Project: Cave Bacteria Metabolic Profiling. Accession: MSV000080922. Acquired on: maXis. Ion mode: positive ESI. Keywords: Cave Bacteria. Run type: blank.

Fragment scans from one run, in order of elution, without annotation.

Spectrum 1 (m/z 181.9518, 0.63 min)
m/e	I
141.9604	0.144
139.9619	0.108
132.9682	0.094
118.9428	0.144
116.9745	0.101
113.9642	0.138
100.9327	0.109
97.9686	1.000
95.9763	0.137
78.0696	0.101

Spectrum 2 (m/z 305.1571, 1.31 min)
m/e	I
305.1553	1.000
263.9096	0.134
263.0191	0.177
240.8717	0.140
230.9767	0.142
229.9115	0.134
208.8823	0.160
200.8599	0.138
183.8581	0.132
163.1313	0.134

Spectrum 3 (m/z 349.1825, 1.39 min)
m/e	I
349.1837	1.000
285.0938	0.077
267.8081	0.053
267.0810	0.076
256.8971	0.061
244.1680	0.060
200.8735	0.057
140.0629	0.054
136.0690	0.069
110.0698	0.057

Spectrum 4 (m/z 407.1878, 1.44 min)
m/e	I
407.1874	1.000
349.1814	0.632
340.8702	0.129
304.1481	0.135
260.1985	0.130
255.1411	0.119
254.0993	0.150
226.9574	0.119
225.1433	0.151
110.0736	0.178

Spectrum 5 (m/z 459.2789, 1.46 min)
m/e	I
435.1928	0.154
229.1551	0.194
177.1111	0.211
175.1138	0.273
172.0955	0.514
151.0375	0.213
134.0851	0.202
133.0844	1.000
130.0830	0.154
103.0382	0.229

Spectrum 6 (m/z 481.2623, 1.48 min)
m/e	I
481.2627	1.000
426.3068	0.017
419.0854	0.014
367.3386	0.014
364.1908	0.016
287.0137	0.014
254.0987	0.044
174.9021	0.022
172.0958	0.126
172.0653	0.015

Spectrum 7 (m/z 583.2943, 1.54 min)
m/e	I
583.2926	1.000
525.2825	0.170
434.4556	0.137
427.4652	0.166
324.1443	0.160
297.0460	0.133
217.1364	0.139
208.1136	0.133
170.0401	0.149
158.0480	0.139

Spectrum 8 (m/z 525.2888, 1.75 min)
m/e	I
525.2872	1.000
418.9018	0.121
394.8861	0.104
340.2176	0.103
305.0401	0.115
278.9162	0.117
276.1180	0.116
254.1612	0.137
227.1703	0.099
171.1225	0.108

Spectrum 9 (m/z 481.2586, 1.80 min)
m/e	I
481.2604	1.000
341.2154	0.109
325.6843	0.117
294.0790	0.115
258.1953	0.111
256.9925	0.126
236.1006	0.136
194.0967	0.117
159.0789	0.136
95.0507	0.112

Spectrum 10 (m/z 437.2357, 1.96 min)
m/e	I
437.2363	1.000
385.8066	0.119
323.1429	0.115
288.1443	0.090
287.7834	0.095
198.1240	0.099
191.0297	0.095
185.0142	0.091
172.0961	0.214
167.1159	0.101

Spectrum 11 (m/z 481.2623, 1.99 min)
m/e	I
481.2625	1.000
390.1252	0.108
380.9298	0.104
343.1354	0.097
333.0514	0.094
259.8946	0.093
254.1003	0.116
220.8633	0.096
172.0967	0.104
108.0447	0.098

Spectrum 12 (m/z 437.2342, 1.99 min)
m/e	I
437.2364	1.000
378.2019	0.100
353.4371	0.100
322.9999	0.120
229.9534	0.108
220.0694	0.119
180.1020	0.099
177.0075	0.097
130.0867	0.143
109.9831	0.099

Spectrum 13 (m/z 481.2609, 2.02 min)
m/e	I
481.2610	1.000
363.1894	0.071
314.1020	0.069
305.0333	0.084
252.1657	0.067
250.1763	0.114
182.0304	0.080
159.0415	0.085
116.9895	0.083
65.0798	0.093

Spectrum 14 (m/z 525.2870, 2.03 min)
m/e	I
525.2870	1.000
423.1235	0.075
374.0398	0.087
324.1118	0.075
287.1227	0.076
254.1056	0.078
233.1172	0.071
133.0645	0.073
130.0481	0.071
110.0707	0.073

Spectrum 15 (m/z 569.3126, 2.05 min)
m/e	I
569.3140	1.000
386.0601	0.137
349.1819	0.125
332.0434	0.137
285.1152	0.124
268.2182	0.129
254.1866	0.129
250.8572	0.122
235.1214	0.158
229.9924	0.120

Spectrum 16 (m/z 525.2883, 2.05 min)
m/e	I
525.2867	1.000
485.7549	0.121
479.8323	0.105
439.2287	0.113
409.0577	0.111
350.1484	0.113
330.7877	0.131
321.1410	0.113
248.9341	0.111
214.1615	0.115

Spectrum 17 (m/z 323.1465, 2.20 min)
m/e	I
323.1464	1.000
303.1578	0.111
290.0198	0.122
252.1291	0.143
251.1251	0.171
246.0727	0.103
211.0977	0.177
182.0250	0.116
167.0874	0.109
145.1044	0.108

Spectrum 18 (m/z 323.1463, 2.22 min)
m/e	I
323.1456	1.000
270.0967	0.064
252.1313	0.152
251.1235	0.505
239.7957	0.055
172.0938	0.057
149.0919	0.057
132.9842	0.068
119.0843	0.053
110.0706	0.057

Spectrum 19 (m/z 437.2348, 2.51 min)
m/e	I
437.2367	1.000
435.3490	0.131
294.2156	0.112
275.1939	0.111
263.2346	0.114
212.0953	0.116
207.0822	0.112
164.9334	0.119
128.9713	0.138
121.1004	0.138

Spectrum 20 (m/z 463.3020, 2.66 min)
m/e	I
463.3006	1.000
451.3970	0.125
377.1944	0.148
345.2368	0.205
343.2238	0.136
323.2545	0.203
321.2370	0.210
213.1153	0.123
185.1112	0.129
184.8868	0.129

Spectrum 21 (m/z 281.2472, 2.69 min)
m/e	I
225.1308	0.084
213.8941	0.081
187.0938	0.083
150.0252	0.151
149.1339	0.077
149.0235	1.000
121.0998	0.130
121.0293	0.250
110.1105	0.091
109.1010	0.124

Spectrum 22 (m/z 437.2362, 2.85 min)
m/e	I
437.2368	1.000
435.3152	0.095
386.4077	0.090
346.2795	0.094
307.2242	0.089
262.1714	0.095
137.0609	0.081
121.0992	0.088
111.0781	0.083
97.1064	0.090

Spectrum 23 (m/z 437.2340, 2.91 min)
m/e	I
437.2353	1.000
416.7401	0.088
348.7808	0.076
308.1866	0.079
224.1187	0.080
191.1449	0.101
172.0972	0.088
163.1157	0.074
145.0205	0.087
135.1407	0.086

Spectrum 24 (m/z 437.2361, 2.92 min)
m/e	I
437.2350	1.000
435.2631	0.084
312.3356	0.064
298.1805	0.067
217.2062	0.065
205.1188	0.071
185.0924	0.072
150.9886	0.081
139.0766	0.069
134.1051	0.078

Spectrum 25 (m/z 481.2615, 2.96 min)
m/e	I
481.2591	1.000
423.7318	0.069
407.8074	0.102
362.1982	0.074
352.2113	0.072
281.9081	0.100
184.8874	0.111
172.0934	0.069
167.1461	0.065
95.0835	0.094

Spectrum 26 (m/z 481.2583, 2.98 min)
m/e	I
481.2617	1.000
479.2258	0.181
445.8721	0.115
442.3240	0.110
435.2869	0.117
308.2556	0.108
184.8851	0.120
172.1324	0.118
155.0280	0.105
147.1189	0.110

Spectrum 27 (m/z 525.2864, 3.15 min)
m/e	I
525.2897	1.000
388.1794	0.070
331.2249	0.092
321.8606	0.075
253.0657	0.078
252.8743	0.202
190.9029	0.070
185.8948	0.077
184.8876	0.221
148.9806	0.068

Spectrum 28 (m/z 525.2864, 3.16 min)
m/e	I
525.2849	1.000
429.7811	0.080
276.2764	0.072
252.8755	0.073
216.1878	0.064
184.8889	0.231
184.0580	0.067
177.0336	0.075
172.0978	0.074
169.9671	0.065

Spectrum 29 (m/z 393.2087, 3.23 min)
m/e	I
393.2086	1.000
391.2900	0.093
314.1963	0.114
185.8887	0.140
184.8877	0.354
179.0937	0.093
150.0275	0.097
149.0223	0.232
140.0015	0.105
136.0386	0.093

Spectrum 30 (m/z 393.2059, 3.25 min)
m/e	I
393.2088	1.000
318.8929	0.113
266.0214	0.115
184.8874	0.399
173.0491	0.116
150.0359	0.115
149.0203	0.170
120.9831	0.131
119.0515	0.123
114.9704	0.109

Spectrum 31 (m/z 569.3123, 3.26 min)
m/e	I
569.3111	1.000
346.7803	0.117
324.8039	0.118
259.1413	0.117
254.1258	0.115
251.1181	0.109
226.9508	0.135
187.1205	0.104
162.9062	0.106
158.9658	0.102

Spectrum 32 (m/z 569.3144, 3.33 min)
m/e	I
569.3155	1.000
399.3740	0.153
312.3390	0.160
268.9445	0.140
212.0546	0.166
205.1102	0.156
189.0508	0.145
184.8877	0.201
158.9811	0.162
142.9382	0.130

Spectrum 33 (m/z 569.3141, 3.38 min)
m/e	I
569.3126	1.000
562.8149	0.116
364.1827	0.144
284.8212	0.203
254.1010	0.112
245.1193	0.110
240.0912	0.117
222.0759	0.109
148.9826	0.116
90.9259	0.109

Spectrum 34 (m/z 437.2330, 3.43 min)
m/e	I
437.2344	1.000
371.7969	0.079
328.4051	0.087
223.7434	0.097
209.0890	0.098
202.9378	0.081
184.8865	0.186
158.0099	0.083
139.9968	0.085
130.9993	0.096

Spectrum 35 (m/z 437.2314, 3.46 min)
m/e	I
437.2366	1.000
356.2217	0.123
339.7807	0.125
331.8651	0.123
311.1523	0.125
262.3027	0.138
252.7303	0.125
228.8988	0.123
211.8893	0.138
111.0422	0.165

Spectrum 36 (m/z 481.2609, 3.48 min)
m/e	I
481.2603	1.000
432.2567	0.108
349.9616	0.108
314.9296	0.115
283.8539	0.121
244.8327	0.106
242.0042	0.108
214.9878	0.133
173.0753	0.133
172.1273	0.109

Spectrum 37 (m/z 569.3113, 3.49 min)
m/e	I
569.3118	1.000
498.1427	0.105
424.3540	0.110
350.9590	0.129
276.8215	0.105
212.1267	0.103
203.1049	0.123
184.8881	0.142
158.9620	0.185
139.8416	0.105

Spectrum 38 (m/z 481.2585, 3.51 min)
m/e	I
481.2584	1.000
478.2606	0.067
365.8530	0.071
365.7998	0.070
290.8966	0.073
289.9176	0.069
254.0973	0.125
185.0001	0.065
184.8932	0.069
172.0982	0.118

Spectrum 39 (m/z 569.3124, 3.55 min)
m/e	I
569.3171	1.000
567.3033	0.185
404.7907	0.122
308.8427	0.109
293.1694	0.109
244.9138	0.103
226.9506	0.120
158.9649	0.148
148.9825	0.141
118.9692	0.100

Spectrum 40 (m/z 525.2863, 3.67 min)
m/e	I
525.2845	1.000
482.8316	0.069
443.2194	0.057
316.1124	0.057
313.1190	0.065
307.1434	0.054
278.8691	0.066
252.8125	0.062
240.8583	0.057
175.0316	0.051

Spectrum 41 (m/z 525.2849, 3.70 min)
m/e	I
525.2872	1.000
507.3598	0.062
410.1671	0.067
335.8750	0.068
301.1243	0.060
297.0346	0.059
238.9433	0.066
184.8895	0.138
175.1184	0.059
58.0724	0.068

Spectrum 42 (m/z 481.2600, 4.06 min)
m/e	I
481.2654	1.000
479.2434	0.152
434.3518	0.137
396.9670	0.167
359.0047	0.162
355.2444	0.114
315.0620	0.252
282.8925	0.123
271.0747	0.140
236.8728	0.107

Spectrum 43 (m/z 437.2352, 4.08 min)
m/e	I
437.2357	1.000
430.2600	0.102
399.8475	0.119
386.8185	0.106
310.8483	0.108
229.0500	0.110
220.9046	0.103
208.0905	0.105
201.0456	0.106
172.0979	0.113

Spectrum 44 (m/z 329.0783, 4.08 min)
m/e	I
264.8758	0.308
246.8629	0.372
236.8802	0.213
226.8929	0.415
208.8826	0.697
202.8701	0.337
201.8647	0.211
200.8716	0.268
190.8727	1.000
172.8624	0.713

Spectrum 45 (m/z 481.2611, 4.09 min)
m/e	I
481.2591	1.000
382.2036	0.146
348.7739	0.122
334.1662	0.116
294.8130	0.122
274.8054	0.112
230.8900	0.154
220.9048	0.185
195.1148	0.112
167.1185	0.112

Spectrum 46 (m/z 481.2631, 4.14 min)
m/e	I
481.2613	1.000
310.8293	0.130
271.0757	0.207
264.8736	0.167
263.9219	0.142
230.8870	0.410
226.8911	0.224
221.8864	0.132
214.9225	0.150
174.8979	0.239

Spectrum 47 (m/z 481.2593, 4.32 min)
m/e	I
481.2618	1.000
332.8428	0.161
253.0638	0.167
250.9369	0.273
246.8560	0.168
238.8701	0.144
232.9265	0.203
214.9178	0.431
186.9222	0.213
174.8942	0.172

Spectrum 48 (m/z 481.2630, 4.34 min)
m/e	I
481.2607	1.000
441.1318	0.151
433.1630	0.154
313.2047	0.154
301.1295	0.191
266.9131	0.184
248.8965	0.159
232.1346	0.211
158.9260	0.158
156.8911	0.331

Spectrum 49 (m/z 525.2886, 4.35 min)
m/e	I
525.2849	1.000
467.6702	0.112
447.5033	0.120
437.5096	0.134
429.3323	0.121
402.6741	0.120
258.9466	0.152
189.0974	0.118
156.8853	0.187
110.0728	0.141

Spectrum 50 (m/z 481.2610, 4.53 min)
m/e	I
481.2616	1.000
346.8495	0.156
328.1898	0.165
269.0661	0.159
250.9801	0.163
230.8892	0.213
214.9185	0.156
186.1216	0.171
156.0747	0.242
129.1023	0.224

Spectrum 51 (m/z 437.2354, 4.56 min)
m/e	I
437.2358	1.000
363.8338	0.122
312.1706	0.140
237.0302	0.125
231.1272	0.178
216.1383	0.128
199.1053	0.133
172.0984	0.209
130.0866	0.204
110.0713	0.168

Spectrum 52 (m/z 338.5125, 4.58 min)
m/e	I
331.1144	0.243
289.0999	0.185
253.0670	0.210
249.1315	0.229
244.1667	0.513
147.1120	0.224
130.0869	0.286
120.0829	0.458
115.0867	0.178
110.0718	1.000

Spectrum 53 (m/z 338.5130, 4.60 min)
m/e	I
296.1600	0.326
271.0746	0.361
244.1651	0.660
240.1329	0.284
218.1327	0.272
217.1364	0.486
161.1024	0.272
147.1148	0.334
129.1028	0.255
110.0713	1.000

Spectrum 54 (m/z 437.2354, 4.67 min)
m/e	I
437.2357	1.000
308.9482	0.223
294.1239	0.202
284.1396	0.204
221.0850	0.202
216.0831	0.202
199.1028	0.251
146.0631	0.228
129.0994	0.257
110.0734	0.442

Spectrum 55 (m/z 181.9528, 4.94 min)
m/e	I
141.9601	0.224
140.9797	0.091
126.9650	0.128
120.0787	0.089
120.0494	0.087
113.9642	0.335
98.9717	0.133
98.9427	0.095
97.9683	1.000
95.9764	0.127

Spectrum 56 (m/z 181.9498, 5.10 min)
m/e	I
152.1022	0.114
141.9585	0.370
128.9421	0.101
125.0667	0.090
115.0540	0.106
113.9638	0.229
100.9320	0.114
98.9664	0.090
97.9686	1.000
94.0844	0.109

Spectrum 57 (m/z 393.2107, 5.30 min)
m/e	I
393.2091	1.000
347.1858	0.165
329.1779	0.215
329.0738	0.182
311.1691	0.194
309.1496	0.141
285.0865	0.143
278.9065	0.160
245.1508	0.120
139.1260	0.124

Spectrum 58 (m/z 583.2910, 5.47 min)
m/e	I
583.2943	1.000
526.2882	0.150
525.2806	0.169
485.4309	0.135
459.0145	0.130
457.8398	0.132
345.1302	0.120
286.0794	0.125
279.1421	0.128
172.0956	0.142

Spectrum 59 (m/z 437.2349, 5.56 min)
m/e	I
437.2347	1.000
361.9511	0.091
338.1339	0.095
323.1097	0.088
295.9394	0.090
249.0967	0.093
177.8914	0.099
141.9575	0.095
129.1037	0.227
111.0737	0.145

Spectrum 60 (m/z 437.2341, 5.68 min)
m/e	I
437.2343	1.000
429.2412	0.122
420.1960	0.129
394.1512	0.133
360.0366	0.133
349.1926	0.145
344.3766	0.134
258.9719	0.133
159.0867	0.150
141.9843	0.126
